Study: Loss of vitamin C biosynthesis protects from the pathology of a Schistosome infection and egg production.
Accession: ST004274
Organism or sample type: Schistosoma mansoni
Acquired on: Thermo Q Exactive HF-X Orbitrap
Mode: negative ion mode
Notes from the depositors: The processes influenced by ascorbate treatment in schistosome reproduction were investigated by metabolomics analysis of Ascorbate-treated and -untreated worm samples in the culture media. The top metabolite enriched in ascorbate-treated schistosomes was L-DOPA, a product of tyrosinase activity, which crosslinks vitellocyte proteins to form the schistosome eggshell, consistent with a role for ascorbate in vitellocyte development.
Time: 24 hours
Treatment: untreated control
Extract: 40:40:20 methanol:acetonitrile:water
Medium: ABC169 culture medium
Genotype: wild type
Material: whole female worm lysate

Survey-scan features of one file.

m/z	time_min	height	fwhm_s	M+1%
245.043	6.93	2.7e6	14	-
132.868	6.93	1.4e6	17	-
205.083	6.93	1.2e6	7	-
167.837	6.93	1.1e6	8	-
134.865	6.93	8.0e5	13	-
247.041	6.93	7.7e5	15	12
169.834	6.93	7.4e5	13	-
285.046	6.93	7.0e5	10	-
134.866	6.93	3.9e5	16	-
244.167	6.93	3.6e5	10	-
197.808	6.93	3.0e5	6	-
119.037	6.93	2.6e5	16	-
195.811	6.93	2.1e5	14	-
170.875	6.93	1.6e5	9	-
309.171	6.93	1.5e5	15	-
284.049	6.93	1.5e5	10	-
209.067	6.93	1.3e5	14	-
170.997	6.93	1.2e5	17	-
369.121	6.95	2.0e6	9	12
175.072	6.95	1.1e6	7	-
173.093	6.95	3.0e5	10	-
228.099	6.95	2.4e5	7	-
141.048	6.95	1.5e5	26	-
173.057	6.95	1.3e5	14	-
92.928	6.97	2.3e6	44	-
255.225	6.97	1.8e5	21	-
284.775	6.97	1.6e5	24	-
300.749	6.97	1.3e5	22	-
116.972	6.99	5.5e5	68	-
368.125	6.99	4.2e5	10	-
152.996	6.99	2.7e5	9	-
155.004	7.01	5.1e5	31	-
321.004	7.01	3.0e5	31	-
279.099	7.01	3.0e5	9	-
96.922	7.01	2.3e5	30	-
275.054	7.03	5.4e5	25	-
222.135	7.03	4.6e5	24	-
241.094	7.03	1.9e5	9	-
156.001	7.04	5.9e5	42	-
277.051	7.04	2.5e5	15	-
